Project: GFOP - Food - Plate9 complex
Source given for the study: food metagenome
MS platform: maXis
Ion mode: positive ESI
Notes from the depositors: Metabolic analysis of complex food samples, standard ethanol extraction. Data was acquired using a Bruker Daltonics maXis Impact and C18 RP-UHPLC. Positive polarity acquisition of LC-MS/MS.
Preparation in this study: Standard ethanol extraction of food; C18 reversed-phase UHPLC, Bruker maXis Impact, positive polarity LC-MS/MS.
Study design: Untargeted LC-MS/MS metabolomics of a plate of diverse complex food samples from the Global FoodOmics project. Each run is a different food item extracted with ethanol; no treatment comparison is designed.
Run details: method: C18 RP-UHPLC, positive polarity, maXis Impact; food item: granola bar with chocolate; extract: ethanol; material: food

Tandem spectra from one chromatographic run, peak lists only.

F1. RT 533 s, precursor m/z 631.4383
284.2721 2
631.4386 100

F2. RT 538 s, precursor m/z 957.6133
123.1168 3
149.1326 3
163.1474 4
243.2117 8
245.2271 3
259.2046 4
261.2213 29
262.2245 6
263.2355 7
317.2482 3
333.2432 3
335.2584 71
336.2620 14
337.2737 100
338.2774 22
339.2874 7
353.2691 6
597.4890 24
598.4883 9
615.4984 74
616.5013 34
617.5060 7

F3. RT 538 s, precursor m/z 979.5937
144.0661 1
186.0755 3
204.0855 1
218.1023 2
252.0641 1
261.2174 1
270.0711 1
335.2575 3
336.2642 1
337.2766 3
338.2741 1
339.2842 1
432.1234 1
598.4815 1
615.4972 1
616.5048 2
617.5022 1
635.5245 1
683.3573 2
684.3642 1
699.3666 1
979.5968 100

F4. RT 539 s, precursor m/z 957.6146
109.1009 3
123.1167 4
149.1333 4
163.1479 5
243.2106 8
259.2071 5
261.2208 35
262.2237 8
263.2353 7
317.2476 3
333.2420 4
335.2583 81
336.2617 18
337.2742 100
338.2777 25
339.2860 6
353.2685 8
597.4871 27
598.4909 9
615.4980 71
616.5009 30
617.5066 8

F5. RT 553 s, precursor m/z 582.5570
184.1700 43
185.1738 9
200.1674 2
311.2951 6
382.3747 4
383.3751 2
439.1839 2
456.4597 3
457.4500 2
564.5505 2
565.5358 2
580.5457 2
582.5576 100

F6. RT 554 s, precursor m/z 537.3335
156.1355 5
282.2772 4
311.2953 30
312.2990 4
537.3334 100

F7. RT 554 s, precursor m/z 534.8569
111.0411 13
156.1391 36
311.2952 100
312.2951 39

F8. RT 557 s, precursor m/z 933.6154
149.1310 2
163.1494 3
233.2274 2
239.2371 6
243.2107 10
261.2210 42
262.2247 8
279.2322 2
313.2742 100
314.2775 21
315.2788 4
317.2492 4
335.2585 84
336.2627 18
337.2694 3
353.2672 8
573.4888 33
574.4912 11
575.4962 4
591.4991 29
592.5023 15
593.5026 2

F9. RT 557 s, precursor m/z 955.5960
261.2197 1
262.2238 1
277.2181 1
311.2964 4
313.2756 3
314.2766 1
335.2594 2
336.2591 1
337.2747 2
351.2477 1
355.2852 1
573.4851 1
574.4887 1
575.4985 1
592.4958 1
593.5062 1
613.4828 2
614.4833 1
659.3716 1
699.3541 2
700.3587 1
955.5959 100

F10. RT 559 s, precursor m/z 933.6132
145.0259 7
163.0389 9
177.0556 42
178.0596 7
243.2107 12
261.2215 38
262.2286 6
311.2545 5
313.2738 100
314.2801 27
317.2470 6
335.2576 81
336.2632 18
337.2718 9
573.4846 36
574.4880 16
591.4954 20
592.5067 9
627.5292 5
737.4261 6
751.4411 9
931.5598 5

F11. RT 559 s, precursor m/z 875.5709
184.0733 6
311.2934 3
312.2968 3
313.3037 2
534.4926 2
613.4950 1
691.5959 3
820.5522 2
875.5701 100

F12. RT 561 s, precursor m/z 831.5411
184.0720 13
337.2686 3
389.2369 3
571.4738 4
829.5110 4
831.5443 100
